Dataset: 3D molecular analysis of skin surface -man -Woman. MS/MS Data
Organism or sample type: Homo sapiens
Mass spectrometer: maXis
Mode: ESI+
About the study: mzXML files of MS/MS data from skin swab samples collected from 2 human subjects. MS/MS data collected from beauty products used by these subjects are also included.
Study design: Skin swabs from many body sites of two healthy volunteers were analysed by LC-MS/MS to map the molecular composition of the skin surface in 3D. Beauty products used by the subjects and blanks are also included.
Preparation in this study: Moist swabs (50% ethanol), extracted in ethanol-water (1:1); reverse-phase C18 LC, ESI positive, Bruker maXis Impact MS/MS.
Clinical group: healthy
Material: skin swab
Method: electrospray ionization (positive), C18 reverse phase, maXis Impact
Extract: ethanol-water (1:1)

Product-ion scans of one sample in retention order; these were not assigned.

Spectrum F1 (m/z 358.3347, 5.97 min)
Mass & Abund (%) \\
134.8920 & 18 \\
136.0758 & 19 \\
143.0446 & 23 \\
195.9541 & 18 \\
227.0381 & 20 \\
239.2380 & 27 \\
242.1786 & 18 \\
256.2603 & 19 \\
271.1460 & 19 \\
277.2863 & 19 \\
289.1330 & 19 \\
322.3076 & 100 \\
323.3081 & 33 \\
324.3235 & 27 \\

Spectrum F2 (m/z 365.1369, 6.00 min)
Mass & Abund (%) \\
123.0418 & 13 \\
164.8390 & 10 \\
179.0389 & 11 \\
179.9349 & 11 \\
193.9807 & 11 \\
220.1097 & 10 \\
232.1436 & 10 \\
245.0644 & 10 \\
299.2200 & 12 \\
323.0862 & 10 \\
327.1920 & 9 \\
349.2579 & 9 \\
363.2436 & 14 \\
365.1373 & 100 \\

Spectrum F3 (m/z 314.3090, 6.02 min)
Mass & Abund (%) \\
105.0300 & 17 \\
108.0582 & 21 \\
109.9116 & 21 \\
149.0563 & 100 \\
172.1034 & 23 \\
278.2848 & 19 \\
287.0890 & 32 \\
294.2116 & 24 \\
295.1646 & 18 \\
296.2951 & 34 \\
299.2573 & 28 \\
312.1018 & 25 \\
312.1299 & 20 \\
312.3301 & 18 \\

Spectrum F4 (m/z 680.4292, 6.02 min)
Mass & Abund (%) \\
177.1294 & 44 \\
199.0814 & 43 \\
211.0974 & 45 \\
233.1092 & 48 \\
336.7442 & 41 \\
337.1048 & 80 \\
365.1363 & 100 \\
366.1376 & 67 \\
436.2423 & 57 \\
485.2805 & 40 \\
635.9797 & 50 \\
669.6990 & 48 \\
677.3769 & 68 \\
677.4630 & 53 \\

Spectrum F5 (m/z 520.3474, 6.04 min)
Mass & Abund (%) \\
104.1041 & 73 \\
184.0759 & 100 \\
273.1592 & 63 \\
318.9362 & 71 \\
337.2782 & 79 \\
352.1887 & 61 \\
374.2287 & 66 \\
389.2387 & 84 \\
429.2622 & 61 \\
443.7790 & 66 \\
456.3575 & 79 \\
477.7951 & 61 \\
480.4702 & 76 \\
517.3154 & 73 \\

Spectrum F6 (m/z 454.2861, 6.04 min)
Mass & Abund (%) \\
120.1015 & 20 \\
142.9116 & 17 \\
194.9666 & 15 \\
244.0784 & 17 \\
255.2294 & 42 \\
256.2395 & 37 \\
257.2334 & 19 \\
269.1966 & 18 \\
317.2713 & 19 \\
374.3198 & 18 \\
374.3481 & 16 \\
375.3382 & 16 \\
451.7728 & 16 \\
454.2824 & 100 \\

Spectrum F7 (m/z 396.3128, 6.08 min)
Mass & Abund (%) \\
137.9510 & 54 \\
153.1334 & 43 \\
217.7565 & 46 \\
231.0650 & 50 \\
281.2457 & 100 \\
301.2614 & 53 \\
327.1341 & 50 \\
335.0472 & 45 \\
341.6776 & 48 \\
357.1485 & 42 \\
376.2283 & 51 \\
378.2463 & 44 \\
394.2007 & 48 \\
394.2521 & 67 \\

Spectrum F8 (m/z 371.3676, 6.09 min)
Mass & Abund (%) \\
90.0916 & 28 \\
135.1159 & 15 \\
209.1752 & 14 \\
214.1353 & 17 \\
254.9738 & 15 \\
255.2260 & 18 \\
282.2783 & 100 \\
283.1497 & 15 \\
283.2747 & 14 \\
284.3026 & 15 \\
311.1908 & 16 \\
312.1676 & 16 \\
352.1684 & 16 \\
371.3649 & 50 \\

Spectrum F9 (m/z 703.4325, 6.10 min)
Mass & Abund (%) \\
109.1010 & 74 \\
120.9268 & 96 \\
146.9797 & 71 \\
193.0942 & 66 \\
200.1043 & 65 \\
257.1109 & 60 \\
261.0964 & 69 \\
282.2892 & 74 \\
293.2042 & 74 \\
303.1607 & 100 \\
329.1348 & 68 \\
361.1708 & 71 \\
398.8215 & 66 \\
477.2274 & 66 \\

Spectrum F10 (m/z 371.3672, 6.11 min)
Mass & Abund (%) \\
119.0500 & 27 \\
131.0819 & 31 \\
178.9406 & 31 \\
255.2353 & 25 \\
260.0851 & 29 \\
269.2451 & 23 \\
281.2595 & 30 \\
282.2751 & 89 \\
329.1755 & 28 \\
334.8002 & 34 \\
336.1710 & 24 \\
355.1752 & 29 \\
369.2422 & 26 \\
371.3672 & 100 \\

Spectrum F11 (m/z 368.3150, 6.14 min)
Mass & Abund (%) \\
101.0578 & 19 \\
119.0954 & 23 \\
171.1383 & 16 \\
230.0587 & 15 \\
267.1943 & 19 \\
282.2767 & 20 \\
283.8568 & 13 \\
291.1422 & 14 \\
297.8958 & 18 \\
306.1313 & 24 \\
317.2029 & 15 \\
343.6710 & 18 \\
366.1968 & 16 \\
368.3111 & 100 \\

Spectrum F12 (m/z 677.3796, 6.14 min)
Mass & Abund (%) \\
111.0809 & 34 \\
131.0817 & 36 \\
173.1543 & 32 \\
267.1325 & 36 \\
268.1941 & 36 \\
337.1050 & 54 \\
351.1174 & 100 \\
365.1112 & 38 \\
365.1469 & 57 \\
367.2145 & 34 \\
368.3086 & 54 \\
476.2894 & 38 \\
491.3181 & 84 \\
630.5692 & 45 \\
